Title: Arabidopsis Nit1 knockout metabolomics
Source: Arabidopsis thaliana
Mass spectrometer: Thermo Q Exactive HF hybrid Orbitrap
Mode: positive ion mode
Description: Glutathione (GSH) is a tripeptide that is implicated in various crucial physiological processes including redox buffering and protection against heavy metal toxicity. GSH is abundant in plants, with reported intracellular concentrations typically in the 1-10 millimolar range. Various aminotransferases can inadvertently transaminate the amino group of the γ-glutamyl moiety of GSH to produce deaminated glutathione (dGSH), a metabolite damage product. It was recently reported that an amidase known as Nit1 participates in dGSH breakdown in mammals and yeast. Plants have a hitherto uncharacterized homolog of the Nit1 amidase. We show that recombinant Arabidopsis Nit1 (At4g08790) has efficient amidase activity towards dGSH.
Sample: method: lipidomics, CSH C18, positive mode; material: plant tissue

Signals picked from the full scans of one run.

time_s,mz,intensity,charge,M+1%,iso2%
91,820.522,6.0e5,1,47,-
91,172.133,4.4e5,-,-,-
91,619.435,4.3e5,1,36,-
91,825.477,7.9e5,1,58,19
91,261.243,7.2e5,1,17,-
91,403.233,5.3e5,1,26,-
91,278.269,4.1e5,-,-,-
91,425.215,3.2e5,-,-,-
92,522.356,3.6e5,1,28,-
92,766.532,3.7e5,1,46,-
93,1041.329,3.9e6,1,16,-
93,1041.079,3.0e6,2,104,-
93,1041.830,2.2e6,1,8,-
93,1040.828,1.2e6,-,-,-
93,678.481,7.0e5,1,37,12
93,293.248,6.5e5,1,19,-
93,722.506,5.6e5,1,49,11
93,801.477,5.4e5,1,42,17
94,634.453,7.8e5,1,45,11
94,360.254,3.5e5,1,34,-
94,585.422,1.3e6,-,-,-
94,546.401,1.1e6,1,37,-
94,590.427,1.0e6,1,38,-
94,698.438,7.9e5,1,43,-
94,663.373,4.2e5,-,-,-
94,532.337,4.0e5,-,-,-
94,689.388,3.8e5,1,51,-
95,502.374,9.8e5,1,31,8
96,458.348,9.5e5,1,26,-
96,375.251,9.4e5,1,24,-
96,370.296,7.6e5,1,23,-
96,414.322,7.2e5,1,28,-
96,242.285,4.4e5,1,17,-
96,1044.833,1.2e6,2,77,-
96,784.477,1.2e6,1,43,14
96,799.461,4.2e5,1,38,-
96,1044.332,3.9e5,-,-,-
97,1044.582,9.9e5,2,140,-
97,330.243,4.3e5,1,32,-
97,299.258,6.4e5,1,24,-
97,284.332,4.7e5,1,19,-
97,702.472,2.2e6,1,42,11
97,163.133,1.3e6,-,-,-
97,352.246,1.1e6,1,16,-
97,170.118,5.6e5,1,6,-
98,375.322,3.0e6,1,21,4
98,172.133,1.8e6,1,10,-
98,188.128,8.9e5,1,9,-
98,634.409,8.7e5,1,34,10
98,633.197,3.7e5,1,53,13
98,611.215,3.5e5,1,43,12
98,671.273,8.4e5,1,55,27
99,654.435,8.7e5,1,45,8
99,422.312,7.0e5,1,26,-
99,314.269,3.6e5,-,-,-
100,427.267,1.2e6,1,24,3
100,450.343,3.4e5,1,27,-
100,375.269,3.4e6,1,30,-
101,370.296,8.9e5,1,25,-
101,402.358,7.0e5,1,29,-
101,391.225,3.8e5,-,-,-
101,353.269,5.5e5,1,19,-
101,181.122,4.7e5,1,14,-
102,682.407,4.4e5,1,34,-
102,692.451,4.3e5,1,41,-
102,619.435,4.0e5,-,-,-
102,660.424,2.2e6,1,46,9
103,127.586,6.5e5,-,-,-
103,590.297,4.9e5,1,35,45
103,600.326,4.5e5,1,24,-
103,127.589,4.4e5,-,-,-
103,594.308,3.7e5,1,28,-
103,548.312,4.3e5,-,-,-
104,530.348,1.1e6,1,32,-
104,634.408,8.0e5,1,44,-
105,163.133,1.3e6,-,-,-
105,485.290,6.9e5,1,36,-
105,325.235,3.6e5,-,-,-
107,674.440,2.8e6,1,39,9
107,786.493,2.8e6,1,49,12
107,639.403,3.9e5,1,53,-
108,427.267,9.7e5,1,21,-
108,422.312,4.9e5,1,25,-
110,401.284,3.6e5,1,33,-
111,744.446,4.6e5,1,41,5
112,375.269,7.0e5,1,28,-
112,468.390,3.3e5,-,-,-
113,523.246,2.8e6,1,32,7
113,812.508,1.7e6,1,34,-
113,529.328,1.6e6,-,-,-
113,700.456,1.6e6,1,36,-
113,337.201,1.5e6,1,19,-
113,435.290,1.2e6,1,30,-
113,572.396,1.2e6,1,57,14
113,715.404,1.1e6,1,30,6
113,666.435,1.0e6,1,26,-
113,275.258,8.6e5,1,16,-
113,553.328,7.6e5,1,33,-
113,125.577,6.9e5,-,-,-
113,336.311,6.6e5,1,26,-
113,292.285,5.7e5,-,-,-
113,133.101,5.4e5,-,-,-
113,380.337,5.4e5,-,-,-
113,991.555,4.6e5,1,68,-
113,125.580,4.5e5,-,-,-
113,424.364,4.3e5,-,-,-
113,558.380,4.2e5,-,-,-
113,132.584,3.9e5,-,-,-
113,640.398,3.7e5,-,-,-
113,710.448,3.6e5,1,32,-
113,572.359,3.2e5,1,36,-
113,189.112,4.1e5,-,-,-
117,770.461,1.3e6,1,46,11
117,393.279,9.3e5,1,30,-
118,820.475,2.0e6,1,47,12
118,658.409,4.9e5,1,37,-
118,629.261,3.2e5,1,49,-
119,163.133,1.4e6,-,-,-
119,485.290,1.9e6,1,33,8
119,507.272,1.8e6,1,32,7
120,523.246,3.1e5,1,34,-
120,786.493,2.2e6,1,48,17
120,285.222,5.1e5,1,24,-
120,808.474,3.5e5,1,49,-
120,652.456,3.3e5,1,31,-
120,352.321,3.3e5,-,-,-
121,306.301,4.0e5,1,17,-
122,756.445,3.2e6,1,42,10
122,377.267,5.8e5,1,29,-
122,715.404,4.9e5,1,52,-
122,618.425,4.9e5,-,-,-
123,778.428,4.8e5,1,44,-
123,678.472,8.4e5,1,51,-
123,214.071,3.3e5,-,-,-
124,619.435,4.5e5,1,44,-
124,726.469,4.1e5,1,48,-
124,700.456,3.7e5,1,36,-
124,704.487,3.8e6,1,40,10
124,530.348,1.8e6,1,36,9
124,507.272,1.5e6,1,30,5
124,502.317,9.2e5,1,35,-
125,485.290,1.0e6,1,27,-
126,200.165,3.3e5,-,-,-
126,300.290,3.4e5,1,19,-
127,255.232,5.8e5,1,19,-
127,634.409,5.6e5,1,37,-
128,623.408,3.8e6,1,43,9
128,524.372,4.0e5,1,26,-
128,646.484,3.5e5,1,54,-
128,695.414,3.8e5,1,54,-
129,377.267,2.6e6,1,25,-
129,372.311,6.3e5,1,19,-
130,684.422,1.2e6,1,37,9
130,706.404,6.1e5,1,44,-
131,565.405,2.2e6,1,46,9
131,181.122,1.0e6,-,-,-
132,522.328,4.2e5,1,34,-
132,527.283,3.4e5,1,27,-
132,485.290,6.3e5,1,41,-
132,358.368,5.0e5,1,27,-
132,530.348,3.2e5,1,45,-
133,376.264,3.8e5,-,-,-
135,581.400,1.2e6,1,44,-
136,650.440,9.0e5,1,38,12
136,482.406,4.9e5,1,28,-
136,664.398,3.9e5,1,66,-
136,681.367,3.2e5,1,42,28
137,438.379,8.1e5,1,20,-
137,639.378,3.9e5,1,35,21
137,260.238,3.5e5,1,25,-
137,283.206,3.5e5,2,51,-
137,256.264,2.8e6,1,17,-
137,801.477,2.4e6,1,48,16
137,599.410,1.6e6,-,-,-
137,646.484,8.6e5,1,40,10
137,796.521,3.7e5,1,58,-
138,427.303,8.9e5,1,25,-
138,394.353,7.0e5,1,32,-
138,676.456,4.2e5,1,48,-
138,788.508,3.5e5,1,59,-
138,507.272,8.5e5,1,32,-
138,387.280,7.3e5,1,30,-
138,485.290,6.0e5,1,37,-
138,350.327,5.9e5,1,28,-
138,530.348,5.1e5,1,25,-
138,678.435,3.2e5,1,26,-
139,410.263,6.5e5,1,32,-
139,141.001,3.3e6,-,-,-
140,420.332,1.9e6,1,22,-
140,814.524,1.6e6,1,47,16
141,324.363,3.9e5,1,22,-
141,702.472,1.8e6,1,43,-
142,646.484,4.9e5,-,-,-
142,131.163,5.0e5,-,-,-
143,312.363,9.0e5,1,20,-
143,639.378,4.0e5,1,56,-
143,424.264,1.8e6,1,33,-
143,799.461,1.7e6,-,-,-
143,563.266,8.4e5,1,43,-
143,681.367,5.7e5,1,41,35
